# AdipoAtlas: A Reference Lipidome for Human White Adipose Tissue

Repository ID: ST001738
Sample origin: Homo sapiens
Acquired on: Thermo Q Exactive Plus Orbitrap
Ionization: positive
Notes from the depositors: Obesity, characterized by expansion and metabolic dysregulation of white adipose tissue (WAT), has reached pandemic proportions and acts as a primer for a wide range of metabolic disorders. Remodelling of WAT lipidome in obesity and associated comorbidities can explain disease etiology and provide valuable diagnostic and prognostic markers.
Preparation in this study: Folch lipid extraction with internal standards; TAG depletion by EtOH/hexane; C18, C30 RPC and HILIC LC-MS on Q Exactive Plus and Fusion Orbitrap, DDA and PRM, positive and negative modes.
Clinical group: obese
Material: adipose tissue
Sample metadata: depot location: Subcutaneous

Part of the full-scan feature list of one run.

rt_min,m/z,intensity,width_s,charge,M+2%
7.60,144.982,9.7e6,5,-,-
7.66,144.982,9.6e6,7,-,-
7.68,100.076,6.7e6,9,1,-
7.75,144.982,9.1e6,2,-,-
7.81,158.027,1.0e7,8,-,-
7.86,144.982,9.6e6,12,-,-
8.00,256.263,1.2e7,10,-,-
8.04,158.027,9.7e6,10,1,-
8.11,144.982,9.7e6,4,-,-
8.11,100.076,6.3e6,12,-,-
8.18,158.027,1.0e7,6,-,-
8.25,282.279,2.4e7,9,1,2
8.25,158.027,1.1e7,6,-,-
8.25,144.982,9.5e6,6,-,-
8.34,144.982,9.8e6,10,-,-
8.35,100.076,6.4e6,9,-,-
8.46,144.982,9.9e6,6,-,-
8.53,158.027,1.1e7,6,-,-
8.58,524.371,1.1e7,12,1,5
8.62,144.982,9.4e6,4,-,-
8.65,353.266,8.3e6,9,-,-
8.66,158.027,1.1e7,6,1,-
8.74,144.982,9.6e6,5,-,-
8.75,144.982,9.3e6,5,-,-
8.81,379.282,1.8e7,10,-,-
8.90,158.027,9.9e6,6,-,-
8.93,144.982,9.8e6,2,-,-
9.03,144.982,7.5e6,4,-,-
9.05,144.982,9.8e6,6,-,-
9.09,158.027,1.1e7,17,1,-
9.09,518.457,8.5e6,10,1,7
9.12,100.076,6.1e6,2,-,-
9.14,100.076,6.1e6,3,-,-
9.16,144.982,7.7e6,2,-,-
9.24,144.982,9.5e6,2,-,-
9.32,100.076,6.2e6,11,-,-
9.33,382.368,1.9e8,10,1,3
9.33,404.350,3.7e7,11,1,2
9.35,228.196,1.3e7,9,1,1
9.39,165.091,1.5e7,4,1,1
9.41,429.373,1.6e7,8,1,4
9.49,158.027,1.2e7,12,1,-
9.59,144.982,1.0e7,8,-,-
9.65,158.027,1.1e7,10,-,-
9.66,284.295,6.4e6,12,1,2
9.70,144.982,9.8e6,5,-,-
9.76,100.076,6.5e6,5,-,-
9.79,144.982,1.0e7,10,-,-
9.80,100.076,6.0e6,3,-,-
9.83,409.331,8.1e6,9,1,4
9.85,401.341,6.9e6,10,1,-
9.93,144.982,9.3e6,3,-,-
9.95,100.076,6.2e6,9,-,-
10.02,158.027,1.1e7,4,-,-
10.09,565.404,9.7e6,8,1,9
10.11,158.027,1.2e7,4,-,-
10.15,444.405,1.1e8,10,1,4
10.16,466.387,9.7e7,10,1,4
10.18,214.090,1.7e8,209,-,-
10.18,158.027,1.1e7,6,1,-
10.22,100.076,6.8e6,27,-,-
10.27,310.310,2.0e7,9,1,2
10.27,284.295,1.2e7,10,-,-
10.27,149.023,1.0e7,4,-,-
10.31,391.284,4.2e7,9,1,3
10.31,149.023,1.2e7,3,1,1
10.36,413.266,8.3e6,8,1,3
10.37,144.982,1.0e7,27,-,-
10.38,158.027,1.2e7,15,-,-
10.50,100.076,6.3e6,4,-,-
10.55,371.316,1.0e7,11,-,-
10.59,100.076,6.3e6,10,-,-
10.65,144.982,9.9e6,11,-,-
10.66,336.326,1.6e7,10,1,-
10.69,158.027,1.1e7,6,-,-
10.74,158.027,1.2e7,6,1,-
10.79,381.297,1.3e7,10,1,-
10.82,100.076,6.1e6,3,-,-
10.85,144.982,1.0e7,6,-,-
10.88,158.027,1.1e7,3,-,-
10.91,144.982,8.9e6,4,-,-
10.91,100.076,6.6e6,9,-,-
10.97,158.027,1.2e7,6,1,-
11.06,144.982,1.0e7,4,-,-
11.13,144.982,9.6e6,4,-,-
11.21,100.076,6.2e6,5,-,-
11.23,158.027,1.2e7,10,1,-
11.37,158.027,1.2e7,5,-,-
11.39,144.982,1.0e7,17,-,-
11.48,144.982,9.9e6,10,-,-
11.57,158.027,1.2e7,20,-,-
11.61,214.090,1.6e8,2,-,-
11.78,565.404,6.8e6,9,1,9
11.80,158.027,1.2e7,3,1,-
11.86,428.410,6.7e7,9,1,4
11.86,450.392,4.2e7,12,1,4
11.86,144.982,1.1e7,33,-,-
11.90,214.090,1.8e8,22,-,-
11.94,100.076,6.7e6,10,-,-
11.97,158.027,1.3e7,5,-,-
12.12,158.027,1.2e7,10,1,-
12.16,100.076,6.7e6,6,-,-
12.21,214.090,1.8e8,38,-,-
12.25,360.323,3.9e7,10,1,3
12.25,338.341,8.0e8,11,1,2
12.26,675.676,5.6e7,8,1,11
12.27,100.076,7.1e6,6,-,-
12.32,158.027,1.2e7,5,-,-
12.33,100.076,6.2e6,4,-,-
12.38,158.027,1.2e7,5,-,-
12.40,100.076,6.6e6,5,-,-
12.45,158.027,1.3e7,8,-,-
12.53,144.982,9.8e6,2,-,-
12.59,158.027,1.2e7,6,-,-
12.71,158.027,1.2e7,5,-,-
12.76,144.982,1.0e7,8,-,-
12.87,647.512,2.5e7,11,1,8
12.87,669.494,7.4e6,10,1,7
12.87,100.076,7.2e6,8,-,-
12.89,828.544,1.2e7,9,-,-
12.89,806.562,6.8e6,9,1,14
12.91,158.027,1.3e7,12,-,-
13.03,158.027,1.3e7,4,-,-
13.08,144.982,9.5e6,2,-,-
13.11,144.982,9.2e6,3,-,-
13.15,144.982,1.1e7,5,-,-
13.17,158.027,1.3e7,14,-,-
13.30,666.491,2.8e7,10,1,-
13.30,100.076,6.6e6,11,-,-
13.33,644.509,1.2e7,9,1,9
13.34,429.373,4.5e7,10,1,5
13.34,198.185,1.3e7,510,-,-
13.36,469.365,1.7e7,12,1,5
13.40,158.027,1.3e7,9,-,-
13.47,144.982,9.9e6,13,-,-
13.48,158.027,1.3e7,8,1,-
13.54,100.076,6.5e6,2,-,-
13.67,158.027,1.3e7,7,1,-
13.70,100.076,6.1e6,6,-,-
13.72,158.027,1.4e7,4,-,-
13.80,158.027,1.2e7,4,1,1
13.86,144.982,1.0e7,30,-,-
13.94,158.027,1.3e7,15,-,-
14.09,100.076,6.2e6,7,-,-
14.13,366.373,9.7e6,11,1,3
14.20,158.027,1.2e7,4,-,-
14.29,158.027,1.3e7,6,-,-
14.34,158.027,1.3e7,4,-,-
14.35,144.982,9.7e6,11,-,-
14.37,504.439,3.3e7,13,1,5
14.37,340.357,1.4e7,10,1,2
14.37,464.446,1.4e7,9,1,-
14.39,482.457,2.4e7,10,1,5
14.39,100.076,6.7e6,20,-,-
14.40,158.027,1.4e7,2,-,-
14.55,158.027,1.2e7,3,-,-
14.59,675.543,1.6e7,15,1,-
14.70,100.076,6.6e6,11,-,-
14.81,701.559,3.0e7,15,1,10
14.81,723.541,1.1e7,10,-,-
14.85,158.027,1.3e7,3,-,-
14.86,144.982,8.7e6,11,-,-
14.90,158.027,1.4e7,2,1,-
14.97,144.982,8.7e6,3,-,-
14.99,100.076,6.2e6,12,-,-
15.02,484.472,4.4e7,10,1,-
15.03,506.454,3.1e7,13,1,5
15.05,144.982,8.6e6,9,-,-
15.07,214.090,2.0e8,161,-,-
15.11,429.373,9.8e6,14,1,-
15.15,385.346,6.5e7,11,1,4
15.19,198.185,1.4e7,82,-,-
15.19,100.076,7.8e6,4,-,-
15.20,158.027,1.2e7,4,-,-
15.21,144.982,8.3e6,3,-,-
15.24,158.027,1.4e7,5,-,-
15.26,100.076,6.4e6,6,-,-
15.38,158.027,1.3e7,5,-,-
15.41,100.076,6.4e6,10,-,-
15.44,144.982,8.6e6,9,-,-
15.45,214.090,1.9e8,6,-,-
15.45,158.027,1.3e7,8,-,-
15.47,689.559,1.1e7,12,1,10
15.51,214.090,1.8e8,6,-,-
15.57,144.982,7.0e6,4,-,-
15.58,158.027,1.3e7,4,-,-
15.64,158.027,1.3e7,5,-,-
15.66,780.553,1.0e7,11,1,-
15.66,100.076,6.6e6,37,-,-
15.67,144.982,8.6e6,7,-,-
15.69,214.090,1.9e8,4,-,-
15.76,158.027,1.4e7,4,-,-
15.86,144.982,8.2e6,7,-,-
15.90,430.381,3.0e7,11,-,-
15.90,554.478,1.3e7,10,1,7
15.90,756.553,9.8e6,23,1,-
15.90,559.433,7.4e6,13,1,7
15.91,431.388,4.9e7,5,1,4
15.91,429.373,1.4e7,12,-,-
15.91,165.091,1.0e7,7,1,-
16.06,570.547,1.5e7,7,1,8
16.09,369.351,1.1e7,12,1,5
16.09,744.553,7.5e6,10,1,10
16.13,184.073,1.4e7,4,-,-
16.15,558.485,6.6e6,10,1,-
16.16,806.569,3.3e7,12,1,13
16.16,536.504,1.5e7,10,1,7
16.16,198.185,1.2e7,4,-,-
16.16,518.493,6.4e6,10,1,8
16.17,703.574,3.5e8,13,1,10
16.19,725.556,5.6e7,13,1,10
16.23,198.185,1.2e7,5,-,-
16.25,764.558,1.9e7,12,1,11
16.29,144.982,7.4e6,9,-,-
16.32,760.628,6.6e6,11,1,13
16.33,738.646,4.0e7,11,1,11
16.34,198.185,1.2e7,4,-,-
16.38,706.538,3.3e7,13,1,10
16.41,100.076,6.3e6,19,-,-
16.45,158.027,1.4e7,14,1,-
16.45,754.535,8.3e6,16,1,10
16.45,730.593,6.4e6,13,-,-
16.49,732.553,1.2e8,14,1,11
16.49,729.590,1.4e7,13,-,-
16.52,198.185,1.2e7,6,-,-
16.56,198.185,1.2e7,5,-,-
16.57,782.569,1.7e8,12,1,13
16.58,808.584,3.7e7,13,-,-
16.58,804.550,1.3e7,12,1,12
16.62,809.588,2.0e7,14,-,-
16.62,100.076,7.4e6,16,-,-
16.67,158.027,1.5e7,8,-,-
16.70,556.530,1.7e7,9,1,8
16.77,158.027,1.4e7,4,-,-
16.79,758.569,4.3e8,12,1,12
16.79,784.584,7.5e7,13,1,13
16.79,790.574,9.8e6,13,1,-
16.79,780.551,2.5e7,21,-,-
16.84,705.590,1.3e7,11,-,-
16.84,781.554,1.1e7,20,-,-
16.84,144.982,6.1e6,9,-,-
16.88,158.027,1.5e7,4,-,-
16.90,198.185,1.2e7,14,-,-
16.93,158.027,1.4e7,3,1,-
16.93,144.982,6.3e6,7,-,-
16.98,144.982,6.4e6,3,-,-
16.99,100.076,6.4e6,10,-,-
17.03,144.982,6.1e6,4,-,-
17.06,158.027,1.5e7,8,1,-
17.07,775.594,1.3e7,18,-,-
17.07,556.493,1.2e7,15,1,-
17.08,690.543,7.4e6,15,1,10
17.08,521.456,6.9e6,16,-,-
17.11,753.613,2.2e8,13,1,11
17.11,663.453,3.1e7,9,1,10
17.11,752.606,1.4e7,12,-,-
17.11,720.553,9.5e6,12,1,11
17.11,680.480,6.4e6,10,1,-
17.13,158.027,1.5e7,5,-,-
17.16,100.076,6.1e6,4,-,-
17.19,766.574,1.6e8,12,1,13
17.19,792.589,3.6e7,15,1,13
17.19,716.558,1.2e7,19,1,10
17.19,746.569,1.0e7,13,1,12
17.19,789.559,6.1e6,14,-,-
17.21,100.076,6.1e6,3,-,-
17.24,158.027,1.3e7,7,-,-
17.25,788.556,1.3e7,15,-,-
17.29,158.027,1.7e7,6,-,-
17.30,100.076,6.4e6,5,-,-
17.32,582.509,1.4e7,15,1,8
17.32,587.464,6.8e6,11,1,8
17.38,198.185,1.3e7,30,-,-
17.39,724.527,3.0e7,9,1,11
17.39,794.605,3.0e7,12,1,13
17.39,750.543,1.1e7,10,1,11
17.40,742.574,1.1e8,15,1,11
17.40,608.525,1.2e7,12,1,-
17.43,100.076,6.9e6,8,-,-
17.44,768.590,4.3e7,16,1,-
17.46,214.090,2.2e8,114,-,-
17.46,158.027,1.6e7,8,-,-
17.48,764.556,9.9e6,16,1,-
17.50,538.519,8.5e6,11,-,-
17.52,144.982,6.4e6,4,-,-
17.54,198.185,1.3e7,12,-,-
17.54,810.600,6.4e6,19,-,-
17.56,158.027,1.4e7,5,1,1
17.65,590.512,1.0e7,8,1,8
17.66,770.606,1.5e7,10,1,-
17.66,550.519,1.1e7,8,1,7
17.66,568.530,1.1e7,8,1,7
17.66,834.600,9.4e6,9,1,-
17.66,144.982,6.7e6,8,-,-
17.68,634.540,7.4e6,18,1,11
17.68,100.076,6.3e6,8,-,-
17.71,744.590,2.5e7,11,1,12
17.74,198.185,1.1e7,3,-,-
17.76,731.606,4.4e7,10,1,11
17.78,198.185,1.1e7,3,-,-
17.79,158.027,1.5e7,2,-,-
17.81,760.585,5.1e8,14,1,-
17.81,734.569,1.4e8,12,1,11
17.81,782.566,1.8e7,24,1,10
17.81,100.076,6.5e6,2,-,-
17.84,762.591,6.0e7,14,1,3
17.84,198.185,1.1e7,5,-,-
17.94,810.600,9.4e7,14,1,14
17.94,757.621,1.1e7,12,1,11
17.94,100.076,7.7e6,15,-,-
18.11,198.185,1.2e7,19,-,-
18.15,768.553,8.2e6,9,1,-
18.18,158.027,1.5e7,42,1,-
18.18,216.085,1.0e7,32,-,-
18.19,144.982,6.0e6,7,-,-
18.19,786.600,2.2e8,16,1,13
18.22,198.185,1.2e7,2,-,-
18.26,808.582,2.2e7,15,1,-
18.31,198.185,1.2e7,8,-,-
18.33,563.465,1.3e7,10,1,7
18.34,523.472,2.1e7,9,1,-
18.38,589.480,4.0e7,13,1,7
18.39,549.488,4.6e7,10,1,7
18.39,558.509,1.9e7,10,1,7
18.39,198.185,1.2e7,2,-,-
18.43,584.525,7.9e7,11,1,8
18.45,660.556,1.0e7,10,1,10
18.45,311.258,7.9e6,9,1,2
18.51,100.076,7.4e6,32,-,-
18.51,144.982,6.5e6,11,-,-
18.53,158.027,1.5e7,5,-,-
18.54,744.590,5.1e7,15,1,-
18.54,812.616,1.9e7,16,1,14
18.54,766.572,6.1e6,12,1,10
18.61,615.496,4.7e7,16,1,9
18.61,718.574,4.5e7,15,1,9
18.61,794.605,2.5e7,13,1,12
18.61,702.543,6.9e6,11,-,-
18.61,774.600,6.7e6,16,1,13
18.66,575.503,2.9e7,11,1,8
18.67,610.540,1.2e8,10,1,8
18.67,601.519,1.2e7,9,1,9
18.67,313.273,8.1e6,10,-,-
18.67,337.273,6.2e6,9,1,3
18.68,214.090,2.3e8,80,-,-
18.68,158.027,1.6e7,6,1,-
18.69,636.556,7.4e7,9,1,9
18.72,641.511,3.0e7,13,1,-
18.72,752.558,2.0e7,9,1,-
18.72,100.076,7.2e6,37,-,-
18.77,144.982,6.3e6,10,-,-
18.77,746.606,1.8e7,16,1,12
18.83,770.605,1.4e7,19,-,-
18.83,720.590,8.2e6,19,1,11
18.83,198.185,1.3e7,26,-,-
18.87,771.609,7.0e6,19,-,-
18.90,144.982,6.7e6,7,-,-
18.98,158.027,1.5e7,5,1,-
19.02,811.668,2.6e7,15,1,16
19.02,198.185,1.3e7,21,-,-
19.02,833.650,8.7e6,11,1,14
19.03,144.982,6.2e6,15,-,-
19.04,214.090,2.2e8,8,-,-
19.11,781.619,6.8e6,13,1,-
19.16,158.027,1.6e7,4,1,-
19.19,759.637,3.2e7,10,1,12
19.20,788.616,1.1e8,11,1,13
19.20,785.653,2.4e7,16,1,12
19.20,762.600,1.5e7,11,1,12
19.20,810.598,1.3e7,19,1,10
19.26,158.027,1.6e7,5,-,-
19.31,158.027,1.6e7,8,-,-
19.38,198.185,1.4e7,18,-,-
19.38,144.982,7.0e6,17,-,-
19.38,100.076,6.9e6,13,-,-
19.51,198.185,1.3e7,3,-,-
19.53,158.027,1.6e7,7,-,-
19.55,643.527,3.5e7,15,1,12
19.55,198.185,1.4e7,3,-,-
19.55,100.076,8.7e6,10,-,-
19.57,646.537,1.7e7,13,1,8
19.58,617.511,5.5e7,16,1,9
19.58,606.544,2.0e7,9,1,8
19.59,577.519,1.1e8,9,1,8
19.60,639.575,5.5e7,10,1,-
19.60,603.534,3.9e7,9,1,12
19.60,339.289,2.6e7,11,-,-
19.60,642.585,2.5e7,10,1,4
19.60,551.503,1.8e7,10,1,8
19.60,342.299,6.3e6,10,-,-
19.61,595.529,8.5e6,10,1,10
19.62,612.556,2.3e8,10,1,8
19.62,638.571,1.3e8,10,-,-
19.62,641.581,6.7e7,9,-,-
19.62,313.273,2.2e7,11,1,-
19.62,586.540,1.9e7,11,1,8
19.62,662.571,7.4e6,10,1,-
19.62,340.292,6.1e6,10,-,-
19.66,158.027,1.5e7,9,-,-
19.71,578.587,1.3e7,8,1,8
